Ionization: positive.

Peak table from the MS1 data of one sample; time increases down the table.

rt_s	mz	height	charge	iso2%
308	358.264	3.9e1	-	-
308	415.952	3.3e1	-	-
308	186.960	3.1e1	-	-
308	596.155	3.2e1	-	-
309	191.142	5.2e1	-	-
310	595.271	5.1e1	-	-
310	825.139	2.4e1	-	-
311	588.319	6.5e1	-	-
311	378.242	2.5e1	-	-
312	655.186	6.8e1	-	-
312	601.181	5.5e1	-	-
312	477.280	7.9e1	-	-
312	434.131	4.9e1	-	-
312	619.247	2.5e1	-	-
313	520.203	3.3e1	-	-
313	283.152	2.9e1	-	-
313	478.277	2.4e1	-	-
313	577.156	2.1e1	-	-
314	357.137	8.1e1	-	-
314	209.155	6.6e1	-	-
314	105.033	5.4e1	-	-
314	186.961	2.9e1	-	-
315	817.220	5.2e1	-	-
315	550.242	4.6e1	-	-
315	247.974	2.5e1	-	-
315	401.159	7.7e1	-	-
315	565.144	2.3e1	-	-
316	891.180	9.0e1	-	-
317	537.246	2.4e1	-	-
317	538.259	2.2e1	-	-
317	588.078	7.3e1	1	-
317	1101.350	1.9e1	-	-
318	766.286	3.2e1	-	-
318	1321.307	2.0e1	-	-
318	757.191	9.1e1	-	-
318	1241.386	8.5e1	1	-
318	592.055	6.0e1	-	-
318	525.125	4.7e1	-	-
318	731.254	3.9e1	-	-
318	633.077	3.0e1	-	-
319	522.248	8.4e1	-	-
319	1531.295	6.4e1	-	-
319	1007.239	5.6e1	-	-
319	758.205	3.7e1	-	-
319	1033.269	3.3e1	-	-
319	465.127	5.6e1	-	-
319	330.077	2.8e1	-	-
320	999.240	3.2e1	-	-
320	508.120	2.6e1	-	-
320	507.111	4.9e1	-	-
320	469.039	4.6e1	-	-
320	508.128	3.3e1	-	-
320	536.260	2.3e1	-	-
321	211.094	2.4e1	-	-
321	730.211	3.2e1	-	-
321	741.189	2.3e1	-	-
322	133.100	2.5e1	-	-
322	195.139	8.5e1	-	-
322	149.132	4.6e1	-	-
322	266.059	4.5e1	-	-
322	177.124	2.5e1	-	-
323	331.087	3.9e1	-	-
324	838.246	2.3e1	-	-
324	868.285	2.1e1	-	-
325	449.109	6.4e1	-	-
325	837.264	4.8e1	-	-
325	141.960	4.2e1	-	-
325	347.076	3.7e1	-	-
326	243.086	2.6e1	-	-
327	775.207	7.4e1	-	-
327	261.073	4.4e1	-	-
327	802.246	2.6e1	-	-
328	641.181	3.8e1	-	-
328	771.231	7.6e1	-	-
329	112.011	2.1e1	-	-
329	662.239	2.0e1	-	-
329	805.256	2.7e1	-	-
330	509.142	6.1e1	-	-
330	741.215	5.0e1	-	-
330	441.215	3.1e1	-	-
330	774.232	2.7e1	-	-
331	773.256	8.2e1	-	-
331	130.965	4.2e1	-	-
332	711.193	6.2e1	-	-
332	756.242	6.0e1	-	-
332	1229.353	4.6e1	-	-
332	963.274	4.6e1	-	-
332	764.188	4.5e1	1	-
332	771.210	9.2e1	1	-
332	722.215	6.6e1	-	-
332	514.145	6.5e1	-	-
332	1455.411	5.2e1	-	-
332	589.188	4.6e1	-	-
332	772.224	3.7e1	-	-
332	769.263	2.2e1	-	-
332	867.279	2.2e1	-	-
332	565.160	2.1e1	-	-
333	736.211	5.9e1	-	-
333	672.191	3.3e1	-	-
333	737.233	3.0e1	-	-
